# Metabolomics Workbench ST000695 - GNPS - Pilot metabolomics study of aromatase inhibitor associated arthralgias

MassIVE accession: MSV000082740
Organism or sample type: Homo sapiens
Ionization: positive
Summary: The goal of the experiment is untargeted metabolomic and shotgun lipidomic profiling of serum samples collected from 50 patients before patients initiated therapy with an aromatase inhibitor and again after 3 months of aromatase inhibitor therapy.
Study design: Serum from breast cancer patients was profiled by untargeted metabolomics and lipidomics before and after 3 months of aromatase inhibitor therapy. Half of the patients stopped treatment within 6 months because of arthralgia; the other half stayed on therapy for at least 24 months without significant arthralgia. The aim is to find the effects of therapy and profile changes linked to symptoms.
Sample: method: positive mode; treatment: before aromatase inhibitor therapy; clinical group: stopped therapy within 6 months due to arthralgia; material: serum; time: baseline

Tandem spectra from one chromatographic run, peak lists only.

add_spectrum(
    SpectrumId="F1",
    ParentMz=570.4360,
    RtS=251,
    MZ=[570.437,177.091,371.207,517.460,553.476,535.469,489.464,133.063,133.084,553.371],
    y=[100,55,10,9,6,6,6,5,2,2]
)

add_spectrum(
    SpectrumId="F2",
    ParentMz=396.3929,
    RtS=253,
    MZ=[59.063,149.023,379.213,396.393,261.148,101.063,249.073,55.056,113.139,113.126],
    y=[100,67,49,35,16,12,10,4,4,2]
)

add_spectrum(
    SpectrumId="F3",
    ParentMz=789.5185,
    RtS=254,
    MZ=[660.356,219.178,207.144,219.167,184.078],
    y=[100,58,56,29,26]
)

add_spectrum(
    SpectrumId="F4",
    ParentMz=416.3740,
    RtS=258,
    MZ=[416.374,399.329,399.257,371.315,255.185,287.168,399.196,399.241,129.054,336.318],
    y=[100,30,24,12,8,7,7,5,4,4]
)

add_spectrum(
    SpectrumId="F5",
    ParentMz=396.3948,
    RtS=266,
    MZ=[59.062,149.023,396.395,379.211,361.192,101.059,261.150,249.079,113.134,379.249],
    y=[100,55,42,30,7,7,7,6,4,3]
)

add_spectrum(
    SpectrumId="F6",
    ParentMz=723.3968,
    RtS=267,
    MZ=[723.396,59.063,59.070,349.249,184.073,682.213],
    y=[100,6,4,3,3,3]
)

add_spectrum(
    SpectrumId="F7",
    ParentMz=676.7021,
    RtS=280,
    MZ=[339.345,338.342,322.317,321.315,304.306,303.305],
    y=[100,98,11,10,5,5]
)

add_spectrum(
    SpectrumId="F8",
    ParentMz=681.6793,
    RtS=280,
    MZ=[344.349,681.677,621.306,59.064,664.460],
    y=[100,25,25,4,3]
)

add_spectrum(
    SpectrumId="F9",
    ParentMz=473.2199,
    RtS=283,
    MZ=[417.159,473.221,361.096,147.020,305.034,165.031,229.002,147.117,210.992],
    y=[100,39,12,12,5,5,4,4,3]
)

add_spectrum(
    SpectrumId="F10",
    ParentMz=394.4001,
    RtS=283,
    MZ=[338.347,377.327,195.128,376.298,109.103,250.996,321.310,232.980,377.266,177.113],
    y=[100,63,30,28,19,19,17,16,14,9]
)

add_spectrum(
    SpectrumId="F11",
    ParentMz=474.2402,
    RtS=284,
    MZ=[418.162,417.158,147.020,362.101,361.097,165.031,362.196,229.003,305.037,148.024],
    y=[100,21,8,7,4,4,4,3,3,2]
)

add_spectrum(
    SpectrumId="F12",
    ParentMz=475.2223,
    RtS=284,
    MZ=[419.164,475.227,418.162,417.154,147.019,363.101,362.095,440.333,335.175,223.050],
    y=[100,63,25,12,9,9,6,6,5,4]
)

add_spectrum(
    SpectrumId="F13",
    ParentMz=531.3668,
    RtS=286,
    MZ=[531.369,59.062],
    y=[100,18]
)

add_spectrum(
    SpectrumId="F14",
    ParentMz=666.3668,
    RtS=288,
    MZ=[666.367,621.310,509.185,565.247,453.124,433.153,335.178],
    y=[100,100,11,8,3,2,2]
)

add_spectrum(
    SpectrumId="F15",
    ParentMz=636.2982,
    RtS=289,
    MZ=[509.185,621.301,565.238,619.293,453.138,621.327,219.165,335.173],
    y=[100,67,26,22,19,14,6,4]
)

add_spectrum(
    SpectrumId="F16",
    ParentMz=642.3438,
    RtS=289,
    MZ=[625.321,642.347,569.256,513.198,512.192,624.317,568.254,511.190,456.130,337.182],
    y=[100,14,11,11,11,9,5,4,3,2]
)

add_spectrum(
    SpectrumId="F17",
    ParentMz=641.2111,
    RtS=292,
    MZ=[624.319,512.193,623.315,568.255,511.189,567.254,510.189,455.128,456.131],
    y=[100,15,15,14,12,6,3,3,2]
)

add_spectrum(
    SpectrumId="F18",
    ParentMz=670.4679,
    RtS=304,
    MZ=[670.462,625.405,653.477,385.293,105.069,519.383,653.548,505.351,397.268,239.238],
    y=[100,23,12,5,4,3,3,2,2,1]
)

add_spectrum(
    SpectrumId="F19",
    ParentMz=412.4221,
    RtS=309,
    MZ=[59.063,412.426,395.263,293.004,395.389,232.983,354.372,217.019,117.094,377.370],
    y=[100,96,31,13,12,9,7,6,5,5]
)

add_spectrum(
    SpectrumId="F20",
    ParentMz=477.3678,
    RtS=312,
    MZ=[417.161,335.177,477.373,361.095,59.062,279.113,271.208,223.053,305.034,215.141],
    y=[100,52,40,39,24,23,16,15,14,12]
)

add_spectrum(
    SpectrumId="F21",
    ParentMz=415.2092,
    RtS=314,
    MZ=[415.209,221.087,119.085,398.374,355.724,354.998,232.991,398.198,303.077,292.999],
    y=[100,13,11,9,5,5,4,4,3,3]
)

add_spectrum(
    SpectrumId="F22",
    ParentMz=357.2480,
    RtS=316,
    MZ=[357.248,348.243,340.360,162.944,340.340,239.139,339.347,327.715,59.065,136.929],
    y=[100,42,34,19,16,9,8,8,7,3]
)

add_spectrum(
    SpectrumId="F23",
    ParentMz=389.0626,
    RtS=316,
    MZ=[195.036,116.968,371.054,389.064,134.979],
    y=[100,26,18,7,3]
)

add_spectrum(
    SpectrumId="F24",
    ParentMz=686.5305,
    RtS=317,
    MZ=[675.543,638.446,514.461,184.074,645.290,675.575,492.483],
    y=[100,64,47,33,12,5,4]
)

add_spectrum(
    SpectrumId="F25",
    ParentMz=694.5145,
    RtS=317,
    MZ=[694.519,492.477,579.539,474.465,458.416,664.982,448.791,346.002,280.250],
    y=[100,14,14,11,7,5,5,1,1]
)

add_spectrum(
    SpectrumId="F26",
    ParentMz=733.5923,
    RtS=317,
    MZ=[675.540,184.073,733.589],
    y=[100,30,26]
)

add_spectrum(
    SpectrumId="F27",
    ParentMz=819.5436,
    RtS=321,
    MZ=[819.553,219.174,566.349,220.178,784.517,565.348,690.404,746.464,634.340,347.182],
    y=[100,44,36,33,31,27,18,14,12,9]
)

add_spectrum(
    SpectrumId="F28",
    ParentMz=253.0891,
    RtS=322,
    MZ=[195.037,116.968,59.063,253.091,134.979,152.987,114.952,88.936],
    y=[100,56,36,10,5,3,2,2]
)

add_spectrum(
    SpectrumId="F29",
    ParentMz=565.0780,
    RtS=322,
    MZ=[371.055,195.037,329.007,311.000,353.040,565.075,268.950,116.967],
    y=[100,21,11,7,4,4,3,2]
)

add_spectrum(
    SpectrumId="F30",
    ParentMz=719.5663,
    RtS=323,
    MZ=[719.568,184.072,219.172,683.510,717.244,125.001,219.184],
    y=[100,45,3,3,2,1,1]
)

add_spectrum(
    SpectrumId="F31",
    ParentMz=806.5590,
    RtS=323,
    MZ=[806.562,184.072,661.464,724.550,748.551,537.341,650.443,621.429,665.471,690.456],
    y=[100,24,19,9,8,6,5,5,4,3]
)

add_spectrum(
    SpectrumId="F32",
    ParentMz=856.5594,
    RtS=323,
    MZ=[856.561,723.549,724.550,184.072,826.509,664.451,59.063,798.539,720.533,146.990],
    y=[100,13,6,5,3,2,2,2,2,1]
)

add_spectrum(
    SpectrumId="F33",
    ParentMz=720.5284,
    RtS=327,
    MZ=[720.536,621.345,500.482,184.075,690.993,100.111,518.504,518.490],
    y=[100,85,9,6,5,2,2,2]
)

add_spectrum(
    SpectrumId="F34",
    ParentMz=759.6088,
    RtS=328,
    MZ=[701.559,184.072],
    y=[100,31]
)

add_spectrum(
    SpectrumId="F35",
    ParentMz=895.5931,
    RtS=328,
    MZ=[701.557,895.590,184.072],
    y=[100,22,17]
)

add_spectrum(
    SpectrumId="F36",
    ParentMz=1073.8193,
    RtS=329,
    MZ=[723.544,664.467,540.470,724.546,739.538,707.564,1056.641,725.548,708.590],
    y=[100,13,10,8,7,4,3,2,2]
)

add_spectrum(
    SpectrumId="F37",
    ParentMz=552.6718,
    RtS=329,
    MZ=[552.676,59.062,355.076,371.101,535.331,534.394,517.483,106.090,358.267],
    y=[100,28,5,3,1,1,1,1,1]
)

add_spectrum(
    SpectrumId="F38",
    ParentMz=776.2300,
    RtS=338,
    MZ=[776.231,371.100,355.070,445.120,429.091,341.019,503.110,741.197,184.073,281.050],
    y=[100,38,37,21,19,14,12,12,12,10]
)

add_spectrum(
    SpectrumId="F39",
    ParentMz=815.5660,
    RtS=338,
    MZ=[815.569,219.174,195.036,233.192,798.552,757.541,362.175,184.072,711.541,742.466],
    y=[100,42,28,20,7,6,5,4,3,3]
)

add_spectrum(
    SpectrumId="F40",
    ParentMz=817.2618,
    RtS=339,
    MZ=[817.260,219.173,59.062,744.465,800.512,179.108,576.260,688.373,758.424,632.332],
    y=[100,16,11,8,7,5,4,3,3,3]
)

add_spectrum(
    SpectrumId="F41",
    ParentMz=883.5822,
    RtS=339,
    MZ=[689.561,883.589,184.074],
    y=[100,22,18]
)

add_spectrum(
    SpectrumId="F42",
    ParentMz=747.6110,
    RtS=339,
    MZ=[689.557,747.602,184.073,671.564,729.588],
    y=[100,76,42,3,2]
)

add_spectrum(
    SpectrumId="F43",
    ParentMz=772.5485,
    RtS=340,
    MZ=[772.544,712.542,184.073,653.476,652.470],
    y=[100,13,10,3,1]
)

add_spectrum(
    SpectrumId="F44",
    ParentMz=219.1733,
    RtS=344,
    MZ=[219.174,98.976,203.145,158.997,159.034,121.098,177.051,177.002,188.118,133.105],
    y=[100,72,26,24,10,9,8,5,4,4]
)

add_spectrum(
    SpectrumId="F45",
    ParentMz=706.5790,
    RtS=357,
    MZ=[706.585,184.073,185.076,186.077,187.082,688.575],
    y=[100,25,11,10,1,1]
)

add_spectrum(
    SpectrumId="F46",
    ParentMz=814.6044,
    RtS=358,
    MZ=[756.555,814.609,184.072],
    y=[100,17,12]
)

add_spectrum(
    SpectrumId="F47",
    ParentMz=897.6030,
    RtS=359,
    MZ=[703.576,897.603,184.073],
    y=[100,18,18]
)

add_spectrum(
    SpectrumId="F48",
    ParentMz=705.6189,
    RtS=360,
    MZ=[184.074,185.076,186.078,687.570,703.316],
    y=[100,33,14,4,3]
)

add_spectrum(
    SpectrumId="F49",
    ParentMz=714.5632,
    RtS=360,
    MZ=[703.576,666.487,184.074,714.560,542.488,573.489,704.575],
    y=[100,38,33,29,17,14,2]
)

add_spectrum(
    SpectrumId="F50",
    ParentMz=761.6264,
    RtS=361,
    MZ=[703.576,184.073,761.621],
    y=[100,23,17]
)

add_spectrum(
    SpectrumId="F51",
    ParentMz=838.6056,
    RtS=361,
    MZ=[780.554,838.607,184.074],
    y=[100,18,11]
)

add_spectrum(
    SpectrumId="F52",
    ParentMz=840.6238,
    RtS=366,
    MZ=[782.571,840.623,184.074],
    y=[100,16,12]
)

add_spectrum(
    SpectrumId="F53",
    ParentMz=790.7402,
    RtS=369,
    MZ=[369.352,404.388,732.557,184.073,607.466,649.515,782.574,731.462,780.557,783.576],
    y=[100,35,15,13,6,5,5,5,3,3]
)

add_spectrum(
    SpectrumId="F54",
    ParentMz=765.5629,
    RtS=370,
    MZ=[765.558,707.543,624.510,184.072,725.563,726.567,185.076,706.556,339.284,757.546],
    y=[100,49,32,19,4,4,4,3,2,2]
)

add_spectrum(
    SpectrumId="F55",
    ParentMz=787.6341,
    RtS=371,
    MZ=[729.591,184.073,727.570,185.075],
    y=[100,37,11,4]
)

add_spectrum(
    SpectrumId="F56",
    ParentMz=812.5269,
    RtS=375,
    MZ=[806.563,184.074,627.527,629.514,623.515,186.079,550.335,752.572,496.350,125.001],
    y=[100,40,10,10,8,7,6,4,4,4]
)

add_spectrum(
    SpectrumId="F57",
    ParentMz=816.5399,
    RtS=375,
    MZ=[807.569,808.572,806.566,809.578,184.073,185.077,758.564],
    y=[100,86,52,28,27,4,4]
)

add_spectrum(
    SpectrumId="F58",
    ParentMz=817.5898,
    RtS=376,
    MZ=[806.567,817.580,184.073,809.580,808.576,807.575,769.478,645.484,810.585,759.566],
    y=[100,52,27,26,25,19,16,14,13,6]
)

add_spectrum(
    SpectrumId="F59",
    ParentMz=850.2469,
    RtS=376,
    MZ=[850.252,355.069,371.102,445.118,429.083,341.015,815.213,281.052,503.102,223.064],
    y=[100,38,32,17,15,11,11,7,6,5]
)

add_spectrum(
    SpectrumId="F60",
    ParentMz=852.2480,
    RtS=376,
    MZ=[852.248,355.070,371.101,357.066,447.121,356.071,445.120,373.100,817.216,806.575],
    y=[100,16,13,11,10,8,7,7,7,6]
)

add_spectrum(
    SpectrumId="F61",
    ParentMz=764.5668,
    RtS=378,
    MZ=[623.504,579.535,184.073],
    y=[100,23,3]
)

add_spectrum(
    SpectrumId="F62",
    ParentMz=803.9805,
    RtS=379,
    MZ=[783.572,782.568,184.073,784.577,758.570,185.076,745.476,621.487],
    y=[100,95,54,19,13,5,3,2]
)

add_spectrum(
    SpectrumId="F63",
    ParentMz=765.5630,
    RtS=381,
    MZ=[624.506,579.534,580.537,623.502],
    y=[100,17,9,8]
)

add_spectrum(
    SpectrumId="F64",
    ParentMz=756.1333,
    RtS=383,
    MZ=[184.073,733.552,737.588,734.558,124.998,185.076,732.534],
    y=[100,12,5,4,3,3,2]
)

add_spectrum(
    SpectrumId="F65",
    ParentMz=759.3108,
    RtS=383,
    MZ=[184.073,185.076,125.000,757.135,86.098],
    y=[100,21,7,5,4]
)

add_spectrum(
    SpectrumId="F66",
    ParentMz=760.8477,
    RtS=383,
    MZ=[184.073,185.076,186.078,758.134,125.000,86.098],
    y=[100,56,31,12,6,3]
)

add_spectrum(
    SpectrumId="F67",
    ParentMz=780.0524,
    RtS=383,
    MZ=[759.574,758.570,184.074,760.577,185.076,721.484,597.489],
    y=[100,75,51,40,6,3,3]
)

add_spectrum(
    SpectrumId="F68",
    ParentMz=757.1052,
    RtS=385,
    MZ=[184.073,185.076,754.539,125.002,496.360,86.099,732.538],
    y=[100,8,4,4,3,3,2]
)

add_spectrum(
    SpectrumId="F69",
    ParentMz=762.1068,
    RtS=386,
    MZ=[184.073,185.076,186.077,187.079,124.999],
    y=[100,39,27,4,4]
)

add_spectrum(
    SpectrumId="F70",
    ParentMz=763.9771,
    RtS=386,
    MZ=[623.502,184.073,185.076,186.078,579.532,187.081,188.082,583.544],
    y=[100,59,32,31,28,16,6,4]
)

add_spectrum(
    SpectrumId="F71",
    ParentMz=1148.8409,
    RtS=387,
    MZ=[758.567,780.548,1148.840,781.554,759.568,782.567,184.072,721.482,722.484,597.480],
    y=[100,84,40,39,28,19,10,7,3,3]
)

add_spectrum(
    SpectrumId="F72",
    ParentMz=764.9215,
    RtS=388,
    MZ=[623.502,579.534,184.073],
    y=[100,60,6]
)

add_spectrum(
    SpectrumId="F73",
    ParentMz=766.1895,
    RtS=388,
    MZ=[625.515,758.562,624.504,184.073,756.556,580.542,732.546,732.582,579.534,581.543],
    y=[100,46,41,38,24,19,13,10,10,8]
)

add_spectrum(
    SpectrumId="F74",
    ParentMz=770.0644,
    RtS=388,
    MZ=[758.566,759.570,580.539,184.073,770.061,721.477,597.482,722.476,598.486,760.586],
    y=[100,86,49,40,19,17,13,12,8,6]
)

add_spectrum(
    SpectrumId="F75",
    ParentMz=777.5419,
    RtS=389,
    MZ=[777.544,758.572,502.328,478.328,575.508,649.434,184.073,737.443,759.584,737.474],
    y=[100,12,12,9,6,4,3,2,2,2]
)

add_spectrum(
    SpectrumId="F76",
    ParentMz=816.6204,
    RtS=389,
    MZ=[758.570,816.620,184.074],
    y=[100,16,13]
)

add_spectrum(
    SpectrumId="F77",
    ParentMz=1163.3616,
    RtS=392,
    MZ=[784.586,758.568,759.573,785.587,809.587,808.585,184.073,783.574,782.566,760.579],
    y=[100,75,31,12,11,11,10,9,8,8]
)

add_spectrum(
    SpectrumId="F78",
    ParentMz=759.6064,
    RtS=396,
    MZ=[184.073,185.076,757.133,125.000,86.098,497.342],
    y=[100,43,13,6,3,3]
)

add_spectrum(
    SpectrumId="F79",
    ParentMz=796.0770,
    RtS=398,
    MZ=[784.585,184.073,785.590,796.071,623.497,747.494,748.494,766.573,786.592,790.578],
    y=[100,77,68,16,13,12,10,10,10,9]
)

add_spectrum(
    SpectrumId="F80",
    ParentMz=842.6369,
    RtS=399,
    MZ=[784.585,842.637,184.074],
    y=[100,15,11]
)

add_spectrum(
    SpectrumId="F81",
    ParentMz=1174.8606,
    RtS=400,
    MZ=[784.583,758.570,785.589,772.583,1174.856,806.562,759.580,773.587,780.551,184.074],
    y=[100,54,45,43,39,32,25,21,16,13]
)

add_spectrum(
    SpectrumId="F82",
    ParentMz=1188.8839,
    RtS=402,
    MZ=[784.584,785.588,808.584,809.579,786.592,772.585,758.564,810.601,184.073,759.570],
    y=[100,72,41,19,15,14,13,13,12,10]
)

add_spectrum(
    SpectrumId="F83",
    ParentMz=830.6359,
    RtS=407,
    MZ=[772.586,830.632,184.073,771.492],
    y=[100,21,11,3]
)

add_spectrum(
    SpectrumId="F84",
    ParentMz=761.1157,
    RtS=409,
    MZ=[184.073,125.000,185.076,86.098,758.131],
    y=[100,5,5,3,3]
)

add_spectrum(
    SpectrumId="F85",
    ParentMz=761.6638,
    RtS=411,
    MZ=[184.073,185.076,759.146,125.000,184.962,86.098,497.342,496.338,578.522],
    y=[100,40,18,9,6,4,4,3,2]
)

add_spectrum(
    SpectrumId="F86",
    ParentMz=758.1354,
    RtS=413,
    MZ=[184.073,124.999],
    y=[100,2]
)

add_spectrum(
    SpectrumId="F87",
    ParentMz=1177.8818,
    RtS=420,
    MZ=[786.599,810.599,760.583,787.603,1177.882,808.577,782.560,184.073,809.585,761.593],
    y=[100,56,56,38,30,29,20,16,16,16]
)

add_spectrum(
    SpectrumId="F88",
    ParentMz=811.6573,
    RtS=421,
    MZ=[184.073,185.076,808.997,125.000,86.098,525.373],
    y=[100,37,14,5,3,2]
)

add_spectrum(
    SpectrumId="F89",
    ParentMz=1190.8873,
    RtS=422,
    MZ=[786.600,808.581,787.604,809.586,810.600,1190.891,184.074,811.600,760.586,774.598],
    y=[100,67,37,33,33,32,11,8,8,6]
)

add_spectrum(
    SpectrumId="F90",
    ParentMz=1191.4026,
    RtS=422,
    MZ=[786.600,810.599,787.602,808.582,809.586,184.073,1191.389,811.603,788.609],
    y=[100,49,12,8,7,6,6,4,2]
)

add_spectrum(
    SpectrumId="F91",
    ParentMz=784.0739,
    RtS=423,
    MZ=[184.073,762.589,185.075,761.584,124.999],
    y=[100,4,2,2,2]
)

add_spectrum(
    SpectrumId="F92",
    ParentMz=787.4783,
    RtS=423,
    MZ=[184.073,185.075,785.076,125.000,86.097,525.373,524.371],
    y=[100,37,16,7,3,3,2]
)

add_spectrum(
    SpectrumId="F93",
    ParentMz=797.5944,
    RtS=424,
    MZ=[786.599,184.073,749.510,789.607,787.603,788.606,625.516,185.076,790.612,603.538],
    y=[100,75,14,13,13,13,10,7,6,3]
)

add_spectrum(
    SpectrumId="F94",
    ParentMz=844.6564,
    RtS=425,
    MZ=[786.599,844.651,184.073],
    y=[100,15,11]
)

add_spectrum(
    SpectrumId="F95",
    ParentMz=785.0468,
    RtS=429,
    MZ=[184.073,782.569,185.076,760.583,761.585,125.000],
    y=[100,8,6,5,4,2]
)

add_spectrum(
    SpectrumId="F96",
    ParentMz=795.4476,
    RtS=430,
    MZ=[786.601,787.604,184.074],
    y=[100,23,19]
)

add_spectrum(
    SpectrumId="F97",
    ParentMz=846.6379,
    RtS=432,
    MZ=[788.607,846.641,184.073,787.601,185.076],
    y=[100,92,17,14,2]
)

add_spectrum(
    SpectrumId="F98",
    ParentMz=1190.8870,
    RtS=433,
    MZ=[786.601,1190.885,808.583,787.604,774.604,809.593,812.615,810.594,775.618,184.073],
    y=[100,76,63,54,30,25,14,11,11,9]
)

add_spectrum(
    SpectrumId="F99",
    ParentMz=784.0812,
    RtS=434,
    MZ=[184.073,784.070,185.077,781.614,781.552,125.000,758.565,724.502,763.572,722.537],
    y=[100,7,4,4,4,3,3,3,2,2]
)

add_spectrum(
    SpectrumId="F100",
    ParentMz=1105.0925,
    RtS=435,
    MZ=[534.524,535.528,553.537,552.534,264.268,517.517,516.513,265.271],
    y=[100,97,47,42,10,5,4,3]
)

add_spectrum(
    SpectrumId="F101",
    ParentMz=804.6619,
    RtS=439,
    MZ=[746.605,804.656,184.073,253.091],
    y=[100,21,15,2]
)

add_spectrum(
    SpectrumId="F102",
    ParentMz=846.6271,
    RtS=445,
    MZ=[846.637,788.613,184.073],
    y=[100,51,17]
)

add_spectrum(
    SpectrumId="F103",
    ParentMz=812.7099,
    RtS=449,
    MZ=[184.074,185.077,794.661,810.046,125.001],
    y=[100,32,12,10,5]
)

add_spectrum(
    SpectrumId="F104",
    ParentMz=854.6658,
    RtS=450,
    MZ=[796.620,854.670,184.074],
    y=[100,18,10]
)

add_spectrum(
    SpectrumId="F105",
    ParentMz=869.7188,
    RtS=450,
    MZ=[811.667,184.074,869.719,811.598],
    y=[100,17,14,4]
)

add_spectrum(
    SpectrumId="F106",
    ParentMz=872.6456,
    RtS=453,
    MZ=[872.652,814.625,184.073,813.618,219.174],
    y=[100,49,13,2,1]
)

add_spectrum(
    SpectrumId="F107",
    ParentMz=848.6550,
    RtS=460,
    MZ=[848.653,184.073,790.622,789.611],
    y=[100,12,11,2]
)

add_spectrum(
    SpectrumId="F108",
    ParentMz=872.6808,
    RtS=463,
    MZ=[814.632,184.073],
    y=[100,11]
)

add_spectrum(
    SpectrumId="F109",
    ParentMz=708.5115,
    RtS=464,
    MZ=[708.506,663.452,607.392,551.330,495.268,667.239,439.204,651.200,439.221],
    y=[100,56,28,18,15,11,2,2,1]
)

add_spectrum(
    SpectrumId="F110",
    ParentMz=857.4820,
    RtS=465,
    MZ=[857.483,799.661,195.035,184.072,116.968,798.640],
    y=[100,55,46,13,2,2]
)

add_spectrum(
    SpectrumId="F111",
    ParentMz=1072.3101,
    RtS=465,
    MZ=[1072.305,355.071,371.102,445.118,429.086,1037.264,503.105,341.017,281.051,519.139],
    y=[100,16,16,12,10,9,6,4,3,2]
)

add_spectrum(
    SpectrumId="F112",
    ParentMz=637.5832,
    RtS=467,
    MZ=[602.522,340.292,339.290,338.278,620.531,337.274],
    y=[100,17,16,15,15,13]
)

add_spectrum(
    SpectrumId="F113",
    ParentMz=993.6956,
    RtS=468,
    MZ=[799.664,993.696,184.073],
    y=[100,24,10]
)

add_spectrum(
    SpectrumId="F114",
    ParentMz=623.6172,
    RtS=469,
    MZ=[623.620,588.479,59.064,427.312,371.049],
    y=[100,17,17,4,3]
)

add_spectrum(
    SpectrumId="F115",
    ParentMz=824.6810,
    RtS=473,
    MZ=[184.073,813.680,776.589,652.598,822.008,765.476,814.684],
    y=[100,79,22,12,4,4,3]
)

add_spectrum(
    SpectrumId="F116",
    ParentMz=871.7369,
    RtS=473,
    MZ=[813.682,184.073,871.735],
    y=[100,15,14]
)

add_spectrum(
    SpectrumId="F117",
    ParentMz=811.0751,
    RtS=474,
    MZ=[792.669,751.577,630.619,264.270,627.587,612.602,184.074,648.622,750.585,626.577],
    y=[100,49,45,30,25,13,12,7,5,5]
)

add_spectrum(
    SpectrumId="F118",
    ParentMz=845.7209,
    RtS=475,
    MZ=[787.666,184.074,845.717,787.587],
    y=[100,17,16,3]
)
